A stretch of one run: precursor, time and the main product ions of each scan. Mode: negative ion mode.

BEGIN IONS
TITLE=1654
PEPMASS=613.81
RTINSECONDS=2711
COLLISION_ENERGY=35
176.90 109
292.98 76
307.99 180
357.06 98
416.19 177
483.32 492
512.46 144
525.66 330
529.51 283
545.63 760
553.36 258
556.98 425
567.93 328
569.11 111
570.42 104
576.84 316
577.96 158
585.88 307
590.71 109
592.98 504
594.74 157
595.78 528
596.71 297
598.65 167
602.22 38
604.83 999
END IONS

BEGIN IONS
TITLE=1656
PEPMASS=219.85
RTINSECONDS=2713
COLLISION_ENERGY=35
172.92 22
175.12 66
201.07 999
202.00 382
203.03 33
END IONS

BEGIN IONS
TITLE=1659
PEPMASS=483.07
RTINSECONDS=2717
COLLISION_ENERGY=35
185.12 28
215.06 73
264.83 29
386.71 58
387.46 44
395.01 87
397.18 136
421.09 129
425.64 35
431.04 161
436.71 541
437.37 147
438.66 54
439.39 47
440.02 316
446.81 139
451.97 442
460.37 108
461.43 61
464.02 110
464.99 999
466.02 66
END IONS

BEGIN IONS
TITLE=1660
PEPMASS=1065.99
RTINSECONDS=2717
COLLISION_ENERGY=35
806.22 133
905.96 999
1023.21 115
1048.69 72
1050.74 314
END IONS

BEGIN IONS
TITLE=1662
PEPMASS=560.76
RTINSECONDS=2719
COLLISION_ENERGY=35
227.24 105
246.94 148
260.40 102
310.02 236
313.96 234
342.03 232
370.88 278
382.40 95
401.46 104
415.27 76
443.07 327
447.08 254
477.99 66
491.89 635
496.87 126
505.04 72
509.22 195
513.35 90
514.15 162
514.88 313
516.91 132
531.56 295
537.41 160
540.31 167
541.90 161
542.81 999
551.14 526
552.14 78
END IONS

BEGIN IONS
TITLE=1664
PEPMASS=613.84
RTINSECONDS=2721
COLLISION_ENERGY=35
312.98 71
386.24 83
426.79 86
441.40 254
467.65 73
472.04 133
477.72 237
524.26 197
526.13 126
527.98 54
548.58 312
551.95 94
555.00 77
556.73 111
566.93 573
568.01 428
569.85 74
573.90 616
577.11 91
587.99 64
591.18 276
595.37 999
596.44 390
613.66 68
END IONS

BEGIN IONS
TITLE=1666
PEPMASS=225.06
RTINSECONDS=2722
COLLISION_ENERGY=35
207.09 999
209.05 49
END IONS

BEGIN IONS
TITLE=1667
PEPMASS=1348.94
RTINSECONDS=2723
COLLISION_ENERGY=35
1244.49 999
END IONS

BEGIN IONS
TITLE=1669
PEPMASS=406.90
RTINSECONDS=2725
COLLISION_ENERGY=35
292.46 42
293.10 53
306.07 25
311.02 999
315.30 32
349.31 22
360.51 22
361.21 40
363.25 32
370.02 24
388.47 61
389.13 399
END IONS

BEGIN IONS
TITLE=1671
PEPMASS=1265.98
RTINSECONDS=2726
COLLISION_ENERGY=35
1005.85 22
1105.97 999
1264.11 75
END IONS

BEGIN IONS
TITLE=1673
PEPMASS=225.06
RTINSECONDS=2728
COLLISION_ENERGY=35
178.92 30
181.19 21
207.04 999
209.03 52
END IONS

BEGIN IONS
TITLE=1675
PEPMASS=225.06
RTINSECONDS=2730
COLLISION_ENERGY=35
181.01 37
207.09 999
209.04 69
END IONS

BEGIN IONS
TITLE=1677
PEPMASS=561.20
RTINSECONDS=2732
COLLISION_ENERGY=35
285.35 125
317.15 73
367.02 119
401.03 81
410.90 178
427.81 76
429.51 164
432.13 309
446.88 115
447.53 111
465.58 181
489.24 173
490.67 89
493.14 170
502.95 167
515.12 427
516.59 579
517.39 499
523.07 77
524.97 50
529.42 243
533.94 41
534.70 287
538.78 309
542.33 999
543.07 534
552.55 66
560.89 56
END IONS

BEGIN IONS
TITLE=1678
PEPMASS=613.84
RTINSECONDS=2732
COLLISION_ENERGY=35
348.93 73
376.44 28
389.13 73
416.14 106
422.88 34
426.31 64
463.83 119
477.44 195
509.26 124
523.03 273
545.78 114
559.94 88
567.61 431
569.71 25
570.70 107
577.03 76
578.20 79
581.66 130
586.17 258
595.31 999
596.14 674
596.93 88
604.51 249
613.71 111
END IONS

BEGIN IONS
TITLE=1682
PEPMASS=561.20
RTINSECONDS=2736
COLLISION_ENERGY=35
238.31 45
323.93 135
326.91 71
333.11 92
363.99 27
444.06 85
451.03 115
464.07 55
468.98 67
472.72 55
477.73 203
481.39 92
493.09 65
498.14 87
503.16 409
506.13 62
507.30 54
514.84 999
515.78 317
517.04 48
527.45 55
542.76 876
543.95 306
552.17 275
END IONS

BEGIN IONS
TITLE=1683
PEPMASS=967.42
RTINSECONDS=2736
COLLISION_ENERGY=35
748.77 320
807.38 257
883.11 65
905.91 478
934.74 326
943.67 255
948.72 999
967.12 179
END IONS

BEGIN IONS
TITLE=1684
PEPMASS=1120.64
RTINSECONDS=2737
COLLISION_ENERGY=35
419.55 264
443.38 788
1090.16 999
END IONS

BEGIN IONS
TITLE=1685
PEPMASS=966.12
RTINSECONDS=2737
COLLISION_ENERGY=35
762.84 26
805.86 999
838.62 191
841.79 179
906.26 64
919.60 37
924.92 86
948.22 26
960.15 49
END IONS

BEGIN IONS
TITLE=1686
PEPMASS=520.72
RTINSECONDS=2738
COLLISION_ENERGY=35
236.89 50
305.23 288
418.98 302
424.71 264
431.02 115
432.84 32
434.07 89
452.07 92
457.17 368
473.97 440
474.80 999
475.43 54
476.25 237
476.97 26
477.90 160
484.32 238
488.32 449
490.10 267
493.24 50
498.01 217
499.94 35
500.92 46
502.15 275
502.90 601
511.60 303
512.27 47
END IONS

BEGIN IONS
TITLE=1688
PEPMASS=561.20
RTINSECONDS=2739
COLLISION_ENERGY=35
183.24 41
365.73 85
399.60 66
414.22 49
427.07 129
432.58 64
437.10 37
461.43 330
464.81 54
466.56 41
468.97 292
471.05 248
474.90 60
483.16 58
486.92 54
492.02 182
492.98 67
494.00 160
497.16 112
501.03 40
514.99 169
524.86 324
532.84 72
538.51 111
540.86 48
542.80 394
543.88 104
551.92 999
END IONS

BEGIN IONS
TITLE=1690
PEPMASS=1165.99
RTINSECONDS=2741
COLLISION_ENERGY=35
806.49 53
906.11 188
1006.06 999
1068.20 30
1104.33 182
END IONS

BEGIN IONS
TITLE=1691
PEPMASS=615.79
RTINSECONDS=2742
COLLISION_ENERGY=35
317.12 193
339.06 62
470.27 133
496.01 80
507.81 145
510.69 67
541.01 186
542.13 166
545.62 60
547.74 107
569.87 642
570.48 309
571.43 562
572.23 999
572.85 726
574.02 113
580.18 85
583.87 450
591.92 47
592.64 225
596.00 75
597.33 934
597.96 476
598.94 172
600.87 234
608.07 516
611.73 144
615.66 130
END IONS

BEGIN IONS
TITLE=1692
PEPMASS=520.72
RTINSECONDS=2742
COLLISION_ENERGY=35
174.91 234
249.16 131
249.94 311
392.90 120
402.63 376
403.91 693
419.23 118
425.47 124
431.35 507
436.04 109
443.15 139
448.22 211
451.57 203
453.90 703
457.13 120
458.02 201
459.01 237
475.13 144
476.40 741
483.57 668
484.25 154
485.03 253
497.05 173
498.46 716
503.08 999
503.70 110
511.88 142
520.97 390
END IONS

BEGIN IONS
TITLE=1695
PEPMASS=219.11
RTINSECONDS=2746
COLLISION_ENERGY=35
173.02 48
175.04 50
182.94 39
201.07 999
201.96 93
203.00 21
END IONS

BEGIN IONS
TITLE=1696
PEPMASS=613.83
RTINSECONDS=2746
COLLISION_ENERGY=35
233.23 81
313.03 240
336.04 272
368.67 108
374.46 74
466.12 150
469.65 449
491.10 40
516.96 192
518.06 97
538.71 58
539.56 139
542.02 172
552.90 95
555.17 181
566.96 483
567.69 121
569.01 158
569.64 160
573.53 227
577.08 314
583.49 999
589.30 39
590.47 67
593.17 100
595.36 533
597.14 277
605.98 161
END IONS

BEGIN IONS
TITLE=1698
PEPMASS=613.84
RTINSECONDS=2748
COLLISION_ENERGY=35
327.03 125
338.85 99
365.27 103
413.21 253
425.17 200
465.93 343
466.92 285
467.85 278
476.02 213
490.28 327
493.21 214
521.15 224
526.43 307
533.99 184
538.80 126
540.44 266
551.03 156
558.99 101
566.95 111
568.03 248
578.39 200
585.96 212
590.41 698
591.35 143
595.12 950
596.02 999
597.02 127
604.09 107
END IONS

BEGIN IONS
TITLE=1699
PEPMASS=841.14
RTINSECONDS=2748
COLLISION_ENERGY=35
581.39 411
606.14 134
704.77 879
765.18 356
773.57 999
817.93 448
822.12 305
822.73 694
827.08 750
840.90 582
END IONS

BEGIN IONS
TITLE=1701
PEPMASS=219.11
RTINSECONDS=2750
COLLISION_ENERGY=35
172.95 22
175.04 93
201.06 999
201.96 70
END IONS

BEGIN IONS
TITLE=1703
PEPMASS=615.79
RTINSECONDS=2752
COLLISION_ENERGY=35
216.99 184
277.06 100
282.81 53
290.41 70
345.89 152
364.23 164
396.99 83
470.15 115
471.43 291
533.89 78
542.60 145
547.97 371
552.89 104
558.89 203
560.89 171
568.95 453
570.09 999
570.69 115
572.02 272
583.99 162
585.14 228
587.86 83
593.47 66
596.98 658
597.75 149
598.44 638
604.78 87
605.98 714
END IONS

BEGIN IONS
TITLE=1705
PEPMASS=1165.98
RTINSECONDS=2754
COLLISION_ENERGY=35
724.44 81
1006.11 999
1143.14 53
END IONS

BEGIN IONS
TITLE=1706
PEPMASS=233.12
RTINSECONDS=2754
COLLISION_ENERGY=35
189.07 25
215.08 999
217.08 51
233.20 52
END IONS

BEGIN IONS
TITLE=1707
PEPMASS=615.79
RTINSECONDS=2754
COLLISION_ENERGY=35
368.45 346
437.32 122
467.16 91
469.11 67
519.52 155
524.05 82
547.08 103
548.41 129
553.84 61
569.05 999
570.16 564
572.90 154
578.52 235
584.62 121
585.67 71
592.41 97
593.02 460
597.54 620
598.62 53
599.28 38
608.04 89
END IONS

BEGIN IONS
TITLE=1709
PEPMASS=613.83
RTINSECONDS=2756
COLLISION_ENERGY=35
508.36 999
END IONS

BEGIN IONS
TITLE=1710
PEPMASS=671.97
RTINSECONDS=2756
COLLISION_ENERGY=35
523.20 259
604.03 203
605.29 138
617.03 179
618.64 315
625.73 172
653.53 691
660.99 999
END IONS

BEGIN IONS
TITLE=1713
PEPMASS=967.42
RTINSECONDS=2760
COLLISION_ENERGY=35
395.27 208
806.18 999
806.99 574
894.87 96
944.23 237
962.92 311
END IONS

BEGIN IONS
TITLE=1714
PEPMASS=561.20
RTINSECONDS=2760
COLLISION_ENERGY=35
443.07 54
463.31 272
472.99 67
474.09 43
476.94 38
487.36 65
492.84 55
494.23 46
495.04 256
496.89 164
499.30 87
514.44 143
515.07 399
516.23 132
517.66 102
525.29 150
525.92 386
528.16 74
534.00 120
538.13 158
538.78 136
542.75 999
543.90 160
548.73 163
551.49 365
552.38 201
END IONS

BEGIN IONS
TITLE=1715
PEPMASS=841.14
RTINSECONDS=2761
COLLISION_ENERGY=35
555.00 160
584.07 443
609.68 120
689.09 136
724.90 651
753.17 96
794.46 999
795.09 521
804.63 305
822.50 329
824.06 524
840.88 813
END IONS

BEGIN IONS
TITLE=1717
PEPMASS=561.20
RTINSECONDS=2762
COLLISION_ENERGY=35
256.87 100
361.11 70
370.89 78
402.54 57
425.62 108
447.46 80
452.87 59
454.05 34
467.11 59
477.36 22
489.14 53
493.20 188
494.23 81
499.39 37
515.15 254
516.03 81
519.22 83
522.92 132
525.19 255
533.07 74
542.96 999
543.93 189
END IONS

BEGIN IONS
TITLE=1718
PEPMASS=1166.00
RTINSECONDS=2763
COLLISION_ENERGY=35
910.27 60
1006.00 999
1124.67 45
1147.37 38
1151.47 201
END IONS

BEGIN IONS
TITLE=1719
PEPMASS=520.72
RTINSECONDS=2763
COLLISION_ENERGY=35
238.11 215
334.95 123
343.44 69
367.13 92
373.02 117
397.13 55
408.94 63
425.17 232
428.22 67
430.76 86
446.48 62
452.86 587
458.81 104
471.10 91
472.19 319
473.75 251
474.83 999
475.79 388
476.66 342
484.42 162
488.41 44
489.12 77
490.85 97
493.45 47
499.03 382
502.90 607
503.60 69
510.84 190
END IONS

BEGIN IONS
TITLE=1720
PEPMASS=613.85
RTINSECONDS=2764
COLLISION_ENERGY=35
284.91 53
466.02 78
518.19 31
527.76 60
535.02 74
540.12 66
541.91 58
551.80 65
554.30 116
558.53 52
567.02 301
567.99 311
577.97 165
583.95 128
594.82 116
595.82 999
605.33 109
END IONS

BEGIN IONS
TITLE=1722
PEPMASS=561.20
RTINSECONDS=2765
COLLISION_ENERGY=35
339.32 216
346.22 61
353.35 85
413.05 288
415.08 74
420.28 160
423.18 138
462.32 67
469.35 183
473.49 63
475.06 63
476.50 210
486.85 257
489.25 151
514.36 585
515.02 631
515.87 182
517.05 118
522.80 71
524.44 208
525.27 92
533.85 96
537.44 92
539.76 93
541.29 456
542.17 502
542.98 999
544.18 213
END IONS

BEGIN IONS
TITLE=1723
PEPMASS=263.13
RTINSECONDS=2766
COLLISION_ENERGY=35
151.36 30
183.18 35
201.25 51
205.18 46
206.30 29
219.11 450
219.89 23
227.96 24
244.42 59
245.09 999
261.33 28
END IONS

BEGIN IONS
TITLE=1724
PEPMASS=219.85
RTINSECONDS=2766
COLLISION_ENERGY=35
174.99 79
201.06 999
202.13 261
END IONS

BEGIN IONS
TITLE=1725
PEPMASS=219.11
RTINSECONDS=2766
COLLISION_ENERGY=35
172.77 33
175.07 71
201.03 999
201.94 60
203.06 33
END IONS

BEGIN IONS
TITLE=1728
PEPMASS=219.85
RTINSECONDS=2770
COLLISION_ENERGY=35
174.97 69
201.06 999
202.10 147
END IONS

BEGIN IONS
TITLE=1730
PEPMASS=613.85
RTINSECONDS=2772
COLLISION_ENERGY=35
276.33 91
311.66 110
344.45 198
356.12 167
366.57 150
375.05 85
482.06 119
504.43 149
507.82 136
517.97 289
522.11 172
528.84 566
533.39 164
545.98 255
566.81 76
567.91 769
568.69 72
577.12 182
578.01 699
584.48 321
590.86 821
595.45 835
596.61 320
605.32 76
613.72 999
END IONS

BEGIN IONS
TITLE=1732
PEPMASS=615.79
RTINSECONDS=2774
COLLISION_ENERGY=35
365.11 61
378.23 69
418.03 92
431.65 83
479.36 132
482.95 60
503.92 82
519.06 130
523.53 54
526.15 50
526.83 89
542.83 116
547.14 441
547.91 51
552.19 108
558.02 75
558.72 81
564.81 94
569.34 712
570.17 90
571.37 56
572.05 396
588.36 516
591.95 176
597.02 999
597.89 708
606.96 343
END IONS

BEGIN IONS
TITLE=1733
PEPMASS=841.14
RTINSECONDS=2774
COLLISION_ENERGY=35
591.79 118
606.36 161
650.71 165
665.01 46
666.22 64
754.99 116
757.85 235
794.79 519
796.92 154
808.08 118
812.52 999
823.04 338
825.71 560
831.91 894
840.85 426
END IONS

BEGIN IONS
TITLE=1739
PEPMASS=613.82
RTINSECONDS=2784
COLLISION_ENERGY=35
410.32 74
484.27 156
497.64 147
512.00 267
516.97 26
521.88 129
522.87 87
528.81 151
545.14 67
553.11 186
556.97 135
567.67 293
569.24 326
569.98 58
570.64 100
577.93 852
581.12 79
585.86 76
586.99 64
590.35 63
595.51 999
606.64 207
613.99 28
END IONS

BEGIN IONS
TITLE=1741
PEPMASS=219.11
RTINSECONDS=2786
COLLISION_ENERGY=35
175.10 57
201.03 999
201.93 113
END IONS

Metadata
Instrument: LTQ-FT (Thermo Fisher Scientific)
Sample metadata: blank or medium control
Title: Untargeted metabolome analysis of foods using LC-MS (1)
